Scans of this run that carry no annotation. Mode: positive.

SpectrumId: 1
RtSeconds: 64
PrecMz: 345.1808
x: [325.1913,269.1274,245.1167,234.1446,230.1175,227.1017,225.1284,216.0916,215.1330,209.0924,203.1034,201.1246,200.1389,199.1025,189.1223,187.1474,183.1157,181.0973,175.1208,173.1297,173.0884,172.0730,155.0460,143.1254,142.0891,140.0725,139.0925,138.0946,136.0643,129.1089,120.0680,116.0732,112.0869,110.0740,86.1010,84.0507]
intensity: [8,8,11,8,9,8,9,9,30,16,17,17,16,12,13,25,11,49,16,20,8,10,8,10,14,10,8,12,100,13,13,10,9,20,20,14]

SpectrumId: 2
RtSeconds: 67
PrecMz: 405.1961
x: [387.1885,313.1366,288.0790,258.1427,253.0897,227.1032,223.0841,215.1392,195.0871,189.0880,187.1089,187.0729,184.0998,183.1145,175.1228,168.0714,166.0869,159.0775,153.0406,150.0634,149.0628,143.1216,141.0717,136.0802,133.0625,131.0839,130.0902,128.0770,127.0514,120.0848,112.9594,112.0412,110.0740,103.0557,102.0579,84.0870]
intensity: [8,7,7,8,8,8,9,8,11,13,7,11,11,22,11,8,45,25,8,8,7,10,7,11,7,8,7,8,31,100,7,8,22,20,20,8]

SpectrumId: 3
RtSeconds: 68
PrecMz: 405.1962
x: [299.1613,215.1377,213.0864,201.1195,201.0904,186.0728,183.1142,178.1382,175.1196,166.0882,160.0760,159.0796,155.0831,155.0512,150.0620,147.0772,143.1203,141.0725,134.1053,133.0338,131.0532,130.0849,130.0581,129.1099,129.0710,127.0526,126.0612,120.0845,115.0902,113.0756,110.0643,103.0672,102.0589,101.0788,87.0716,84.0529]
intensity: [5,7,13,11,6,6,17,8,8,20,8,7,6,8,7,7,9,6,7,9,5,5,9,7,6,10,12,100,5,6,7,7,15,6,5,6]

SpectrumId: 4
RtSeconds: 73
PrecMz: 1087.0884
x: [924.0205,923.0366,922.9884,922.0068,727.0893,635.1466,631.3507,408.1873,399.2146,389.1924,295.1344,290.1819,261.1461,247.1349,219.1327,166.0886,150.0625,146.0929,120.0835]
intensity: [8,9,6,100,6,5,7,6,5,6,5,5,6,8,5,22,6,6,14]

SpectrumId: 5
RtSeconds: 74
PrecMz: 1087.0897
x: [923.0019,922.0113,699.3091,592.2522,550.1310,526.1985,480.2418,400.2236,397.2298,390.1762,377.1672,330.1607,304.1632,228.7569,167.0906,166.0839,152.0518]
intensity: [14,100,4,6,5,4,5,6,5,4,4,6,5,4,6,12,5]

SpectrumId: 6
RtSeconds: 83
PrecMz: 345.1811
x: [324.1187,307.1094,287.1305,286.1486,284.0774,269.1274,244.0872,231.0770,229.1173,227.1016,216.0929,215.1381,209.0916,209.0579,202.1172,201.1234,199.1046,197.1309,189.1254,188.1484,187.1459,183.1092,181.0974,175.1217,172.0708,169.1356,159.0778,158.0949,143.1201,142.1245,141.1070,116.0754,102.0605,101.0735,86.0998,84.0496]
intensity: [8,8,15,11,8,14,9,8,13,19,13,12,17,9,8,72,8,10,11,19,100,9,32,44,17,11,8,16,8,20,8,42,9,9,28,12]

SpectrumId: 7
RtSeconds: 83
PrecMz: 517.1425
x: [270.1071,263.1465,258.1498,258.1086,249.0979,242.1097,240.1327,228.1028,213.1683,201.1200,201.0820,197.1260,192.0759,187.1449,187.1057,186.0896,173.0985,172.0703,169.0957,161.0542,158.0936,157.0953,147.0759,143.1176,131.0848,130.0517,129.1086,127.0525,113.0569,112.0546,110.0760,105.0762,102.0576,101.1121,85.0544,81.0387]
intensity: [4,5,4,7,4,4,5,5,4,5,6,6,12,6,5,6,6,6,5,11,8,7,8,8,7,6,7,7,8,100,8,5,8,4,4,9]

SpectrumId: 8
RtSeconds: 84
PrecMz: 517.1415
x: [339.1542,316.1205,305.1638,287.1348,258.1135,252.0985,244.1239,244.0913,243.1385,240.0990,230.1174,215.1392,212.0995,201.0919,197.1591,193.0831,192.0752,187.1094,185.0913,173.0881,172.0683,161.0625,158.0907,148.0728,147.1163,147.0801,143.1169,129.1068,129.0676,120.0850,116.0763,113.0585,112.0544,110.0762,95.0301,84.0490]
intensity: [8,7,7,8,16,8,10,7,9,14,11,11,9,8,9,7,10,13,13,8,8,16,9,7,8,9,8,13,12,10,7,10,100,8,9,7]

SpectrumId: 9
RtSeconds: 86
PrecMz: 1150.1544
x: [232.1744,231.1711,230.1568,229.1544]
intensity: [3,30,11,100]

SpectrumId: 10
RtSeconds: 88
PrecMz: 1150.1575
x: [232.1736,231.1712,230.1589,229.1553]
intensity: [5,39,15,100]

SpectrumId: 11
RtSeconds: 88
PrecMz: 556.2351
x: [556.2363,538.2261,443.1577,425.1383,408.1537,335.0366,330.1513,323.8610,311.1190,310.1197,292.1078,278.1052,246.1123,244.0920,243.1451,240.1319,233.1498,225.0988,223.1151,212.1116,195.0878,185.0967,174.0884,173.0586,168.1040,168.0488,167.0959,156.0804,155.0832,153.0635,152.0578,145.0602,129.0649,120.0880,110.0755,84.0504]
intensity: [23,5,8,17,6,5,5,5,5,20,10,5,5,6,6,5,5,10,6,5,39,7,6,7,5,5,6,7,6,7,7,6,5,5,100,8]

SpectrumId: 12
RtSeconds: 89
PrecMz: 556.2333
x: [556.2320,538.2285,443.1470,427.1411,425.1435,407.1216,328.1175,310.1126,292.1017,244.1700,244.0221,241.2363,239.1166,230.1159,225.1221,224.0949,218.0978,217.1079,204.0898,203.0688,201.1308,199.1085,196.0982,196.0602,195.0874,181.0983,178.0631,173.1279,173.0580,169.1308,167.0920,156.0797,150.0585,127.0910,110.0750,82.0561]
intensity: [23,16,6,8,26,6,6,12,16,6,6,7,5,7,6,6,6,6,6,10,6,6,7,6,42,10,8,6,9,6,17,10,9,9,100,7]

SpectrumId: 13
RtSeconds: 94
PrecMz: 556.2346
x: [556.2369,538.2278,443.1442,425.1387,311.1203,310.1116,292.1044,248.1060,247.1325,243.1485,238.1144,231.0603,223.1569,216.0961,213.0928,201.1252,196.0917,195.0884,194.1049,187.1089,183.1474,178.0651,173.0549,167.0947,150.0670,138.0686,127.0498,111.0779,110.0753]
intensity: [19,5,8,11,4,15,11,3,5,2,2,2,2,4,3,2,6,54,3,4,2,4,2,20,5,4,2,7,100]

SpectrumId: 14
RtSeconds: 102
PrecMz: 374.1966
x: [302.0952,274.1030,263.1421,262.1404,245.1105,245.0769,244.1293,240.1292,227.0649,226.1205,226.0778,215.1397,213.1617,209.0936,209.0553,201.1271,197.1287,195.0881,187.0721,185.1653,184.1021,183.1138,181.0617,173.1287,159.0799,157.0999,147.1153,145.0632,133.0631,130.0886,129.1047,117.0692,102.0579,86.1013,84.0862,84.0506]
intensity: [36,25,16,100,22,25,24,14,22,30,14,24,16,24,15,22,15,14,38,83,12,12,21,17,19,11,63,30,22,61,56,17,33,60,37,13]

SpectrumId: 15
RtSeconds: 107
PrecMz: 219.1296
x: [207.1189,194.0600,189.1017,172.0589,170.0651,165.1457,164.1211,160.0767,159.0903,157.0825,156.0793,148.0880,147.1026,138.0803,132.0813,130.0642,129.0757,122.0747,120.0831,114.0378,111.0817,110.0739,95.0687,93.0483,86.1017,85.0853,82.0570]
intensity: [4,5,6,7,5,5,5,5,8,8,91,6,5,4,6,14,5,8,12,4,5,100,9,11,18,5,5]

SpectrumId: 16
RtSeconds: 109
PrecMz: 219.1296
x: [175.1044,166.0648,162.1044,157.1376,157.0793,156.0786,120.0838,111.0793,110.0754,98.0652,95.0645,93.0485,86.1015,83.0663]
intensity: [3,3,7,3,5,33,3,14,100,2,6,7,10,6]

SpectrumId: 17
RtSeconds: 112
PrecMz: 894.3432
x: [894.3397,801.2648,748.2458,711.2746,703.2660,673.3286,633.2549,541.1320,518.2846,491.3947,477.2328,459.0702,451.1640,431.2306,388.1368,253.1293,224.1001,217.0764,211.1575,145.0445,143.0832]
intensity: [100,5,6,5,5,5,5,5,5,5,5,5,5,5,5,10,5,6,5,5,8]

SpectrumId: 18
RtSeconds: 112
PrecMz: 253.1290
x: [181.0515,161.1574,159.1004,159.0569,158.0935,157.1000,156.0778,144.0640,142.0642,139.1037,137.0498,131.0765,130.0833,129.1085,121.0864,120.0810,117.0595,111.0756,111.0591,110.0746,105.0505,103.0587,98.0488,96.0867,95.0671,93.0515,91.0640,87.0572,84.0849]
intensity: [8,5,5,9,6,5,11,5,6,6,5,5,5,9,5,21,5,6,5,100,8,39,6,7,11,12,8,5,23]

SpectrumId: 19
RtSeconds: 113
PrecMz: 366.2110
x: [302.1987,268.1178,253.1246,248.0628,236.1153,235.1145,229.0764,228.2040,217.0710,209.0583,199.0697,187.1064,183.1482,180.1111,178.1367,167.1122,162.1077,157.1362,157.0786,156.0798,154.0541,149.0784,138.0722,136.0760,130.0879,129.1048,120.0873,116.0796,112.0929,111.0779,110.0758,103.0637,102.0576,84.0855,84.0477,82.0366]
intensity: [6,6,13,6,7,10,5,5,5,6,6,8,5,5,14,9,5,5,7,100,5,5,6,6,14,14,5,6,5,7,79,7,11,7,8,6]

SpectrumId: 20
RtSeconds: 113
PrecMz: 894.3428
x: [894.3412,876.3035,867.4089,766.2440,708.3087,674.6832,647.2430,638.2353,586.2890,573.1650,504.2902,482.7300,481.2512,446.0723,441.0605,437.2545,390.2144,389.1206,384.0800,362.1557,347.1885,332.0681,258.1091,240.0979,216.1449,187.1320]
intensity: [100,3,4,4,3,3,4,5,3,4,4,4,3,3,3,3,5,4,4,4,4,3,5,3,5,4]

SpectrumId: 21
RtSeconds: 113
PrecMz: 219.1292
x: [207.1225,162.1039,157.0825,156.0782,111.0768,110.0754,95.0654,93.0490,86.1019,83.0657]
intensity: [2,4,4,47,7,100,4,5,10,4]

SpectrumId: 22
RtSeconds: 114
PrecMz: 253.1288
x: [192.0844,171.0527,169.0703,168.9241,160.0881,156.0768,139.0584,137.0492,132.0853,130.0884,124.0418,120.1070,120.0857,111.0970,111.0785,110.0753,94.0531,93.0482,91.0593,84.0873,83.0642]
intensity: [5,5,5,6,6,7,6,6,8,8,5,5,18,7,11,100,6,7,10,18,8]

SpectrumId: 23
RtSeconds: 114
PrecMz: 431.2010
x: [384.0971,374.2400,325.0677,261.1530,259.0912,245.0749,244.1270,231.0981,230.1096,230.0779,226.1187,225.1262,217.1179,217.0823,215.1369,213.0847,213.0549,209.0958,203.0710,197.1312,185.0917,185.0546,184.0723,157.1331,147.1145,143.0468,136.0647,130.0893,129.1041,116.0726,110.0760,102.0590,88.0440,87.0621,86.1014,84.0860]
intensity: [15,18,18,75,22,32,28,16,14,14,45,18,21,29,31,23,16,18,17,16,18,16,21,14,38,19,100,30,78,15,19,22,17,15,17,17]

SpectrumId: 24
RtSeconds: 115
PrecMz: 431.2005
x: [384.1007,374.2354,374.1186,339.2061,325.0646,282.0726,261.1552,245.0774,244.1289,243.1365,230.0756,229.1217,228.1330,226.1185,217.0829,215.1381,213.0893,213.0487,212.1034,209.0938,202.0814,201.1245,197.1294,185.0557,184.1097,184.0710,167.0459,147.1147,143.0497,136.0648,136.0423,133.0631,130.0912,129.1051,102.0586,86.1006]
intensity: [11,22,12,8,19,12,44,28,18,8,12,8,8,26,13,41,9,11,10,15,11,11,15,14,10,11,9,26,10,100,10,8,9,26,21,14]

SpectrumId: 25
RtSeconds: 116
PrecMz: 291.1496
x: [276.1460,235.1085,231.1119,218.1495,217.1012,211.1079,209.1035,199.0719,187.1432,183.1582,181.1081,175.1206,175.0863,173.1281,172.0762,171.0783,170.0611,166.0868,159.0945,155.1209,155.0835,147.1165,142.1252,136.0734,132.1071,132.0822,131.0703,130.0889,130.0705,129.1034,126.0566,121.0859,120.0840,110.0764,86.1020,84.0860]
intensity: [14,40,27,14,12,9,12,9,14,10,9,13,44,9,11,12,35,12,16,10,10,31,9,11,8,19,9,49,35,31,10,9,100,65,10,30]

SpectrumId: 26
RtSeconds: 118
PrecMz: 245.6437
x: [241.1245,230.1161,225.1216,217.1395,202.1062,200.1090,185.1097,184.0447,184.0221,176.1249,175.1198,172.1183,170.0573,159.0950,158.0921,157.1071,148.0778,147.1197,143.0801,142.0704,137.1106,136.0778,132.0844,130.0995,130.0672,129.1035,127.0878,125.0747,124.1173,116.0762,112.0934,110.0732,107.0535,104.0577,86.1021,84.0855]
intensity: [5,5,5,13,7,5,7,6,6,6,100,8,7,13,26,13,7,13,12,12,5,7,16,17,12,17,10,6,11,18,15,12,9,18,48,17]

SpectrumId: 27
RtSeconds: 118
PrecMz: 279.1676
x: [258.1533,254.1506,244.1650,241.1239,240.1325,230.1309,227.1126,222.1324,209.0997,205.0955,201.1238,197.1337,195.0855,192.1145,188.1144,187.1084,182.1193,182.0887,178.1040,177.1026,175.1229,172.1076,170.0629,156.0760,147.1211,147.0625,136.0748,130.1081,130.0886,129.1052,127.0930,121.0885,120.0848,110.0763,86.1021,84.0827]
intensity: [6,5,5,7,12,4,7,6,6,6,6,7,6,7,7,76,4,7,6,15,13,5,6,12,6,5,5,7,16,52,6,6,100,30,16,11]

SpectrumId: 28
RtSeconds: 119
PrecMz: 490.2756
x: [490.2776,289.1318,286.1427,244.1663,231.0939,230.1083,217.1381,217.0897,215.1426,213.0862,201.1233,197.1278,187.1419,187.0776,185.1666,185.1308,185.0972,176.1260,175.1206,174.0697,173.1292,159.0797,158.1361,158.0947,157.1348,140.0831,136.0814,136.0619,130.1008,129.1069,116.0749,110.0748,104.0586,102.0576,86.1022,84.0502]
intensity: [68,36,10,12,15,25,15,15,18,12,16,17,11,14,10,33,17,29,48,32,15,33,24,31,100,11,12,16,11,12,23,20,18,11,44,21]

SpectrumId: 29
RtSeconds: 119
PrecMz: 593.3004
x: [593.3022,575.2717,531.3090,493.2520,492.2553,320.1700,316.1678,315.1623,304.1444,303.1469,297.1534,287.1676,278.1511,275.1406,274.1360,272.1202,262.1286,261.1218,258.1430,256.1279,244.0883,238.1200,231.0961,217.0764,216.1043,212.1386,203.1087,202.0824,187.1078,187.0732,185.1044,174.0903,155.0867,147.1138,136.0789,129.1060]
intensity: [100,5,10,8,14,30,6,15,6,57,14,5,20,11,36,6,5,7,5,12,13,5,10,7,4,6,5,22,8,4,6,14,8,17,5,14]

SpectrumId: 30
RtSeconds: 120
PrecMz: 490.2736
x: [490.2788,316.1560,306.1526,289.1286,248.1228,245.1461,242.1155,231.0997,230.1125,217.1307,217.0791,215.1407,214.1147,214.0871,213.0899,212.1038,201.1099,197.1299,187.0737,185.1298,185.0968,175.1202,174.0710,169.1369,159.0757,158.0936,157.1351,147.1138,130.0546,129.1051,129.0676,116.0771,104.0557,102.0595,86.1011,84.0492]
intensity: [82,14,15,27,15,15,14,40,100,14,16,93,19,14,21,15,15,61,33,24,17,60,17,17,27,32,73,20,27,31,33,16,31,36,36,28]

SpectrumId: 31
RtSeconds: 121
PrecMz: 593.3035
x: [593.3036,575.2865,492.2572,391.2370,320.1675,316.1682,315.1651,304.1486,303.1427,298.1443,297.1549,280.1490,280.1302,279.1457,278.1519,274.1389,272.1606,269.1573,261.1211,256.1249,244.0889,231.1010,229.1165,216.0998,202.0826,187.0733,184.0734,174.0867,173.1312,173.0901,159.0751,147.1159,136.0767,130.0878,129.1046,86.1011]
intensity: [100,10,9,15,33,11,60,9,51,14,45,9,10,16,63,44,9,12,17,15,9,14,11,9,80,11,31,36,11,9,11,22,10,13,22,9]

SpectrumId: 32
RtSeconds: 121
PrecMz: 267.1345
x: [217.0671,187.1118,180.0872,176.1063,175.1151,172.0739,166.0629,162.0492,156.0781,153.0410,151.0924,147.0485,146.0593,144.0863,136.0739,130.0948,130.0657,125.0765,121.0861,120.0850,119.0557,118.0689,116.0725,116.0565,115.0604,112.0881,111.1009,110.0760,109.0755,107.0511,103.0583,98.0676,91.0590,85.0867,84.0864,84.0505]
intensity: [4,3,3,5,3,4,3,3,5,3,3,3,5,3,6,4,7,3,12,100,4,4,5,3,4,3,3,30,4,8,35,4,11,4,15,4]

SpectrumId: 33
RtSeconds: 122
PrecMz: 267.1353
x: [208.1424,189.0799,187.0691,186.0882,182.0549,178.0073,175.1275,172.0762,159.0929,158.0948,157.0754,147.0677,146.0576,144.0838,143.0632,142.1039,137.0778,131.0564,130.1036,130.0697,129.1056,127.0515,122.0834,121.0866,120.0840,119.0738,110.0744,107.0467,103.0569,97.0736,91.0597,86.1040,84.0865,84.0532,82.0672,75.0280]
intensity: [5,5,4,4,4,7,8,6,4,8,4,4,6,15,6,5,5,8,5,8,12,4,5,27,100,4,17,5,34,5,22,5,6,4,5,4]

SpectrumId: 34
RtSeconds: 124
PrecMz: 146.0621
x: [144.0775,143.0740,142.0651,129.0601,128.0520,118.0658,117.0621,116.0612,115.0583,102.0376,92.0625,91.0580,90.0472,89.0421]
intensity: [8,33,9,5,5,18,100,35,20,5,23,76,20,45]

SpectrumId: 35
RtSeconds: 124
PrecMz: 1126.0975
x: [922.0114,206.1014,205.0980,189.0738,188.0716,146.0631]
intensity: [14,10,100,9,70,3]

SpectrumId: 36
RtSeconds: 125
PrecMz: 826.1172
x: [624.0341,623.0324,622.0287,621.9209,374.1232,206.1024,205.0990,189.0746,188.0715,159.0934,146.0626]
intensity: [3,15,100,2,3,4,25,7,72,2,5]

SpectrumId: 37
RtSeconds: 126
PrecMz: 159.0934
x: [157.0783,146.0650,142.0675,141.0579,140.0532,134.0629,132.0818,131.0756,130.0681,122.0338,119.0410,118.0620,117.0618,116.0603,115.0588,105.0788,104.0628,91.0592,90.0498,89.0443,77.0425]
intensity: [6,5,14,6,19,4,7,16,84,4,7,14,100,19,60,5,5,8,16,28,5]

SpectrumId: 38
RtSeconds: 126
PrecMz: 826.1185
x: [624.0355,623.0296,622.0269,206.0983,205.0981,189.0748,188.0716,146.0635]
intensity: [2,15,100,6,34,10,56,5]

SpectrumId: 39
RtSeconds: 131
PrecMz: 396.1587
x: [205.0961,189.0733,188.0709,170.0621,159.0954,147.0654,146.0629,144.0835,143.0756,136.0792,132.0831,120.0828,118.0702]
intensity: [4,7,100,4,6,4,58,13,2,4,4,3,6]

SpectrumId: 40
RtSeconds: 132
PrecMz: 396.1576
x: [205.0981,190.0772,189.0754,188.0706,159.0923,148.0728,147.0631,146.0624,144.0823,143.0744,136.0795,132.0823,118.0690,110.0745,84.0866]
intensity: [10,3,12,100,10,2,3,33,12,2,5,8,7,2,2]

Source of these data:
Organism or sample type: Mus musculus
Acquired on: maXis 4G
Material: ileum
Extract: methanol-water (7:3)
Treatment: glycocholic acid gavage
Data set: Bile acids gavage experiment
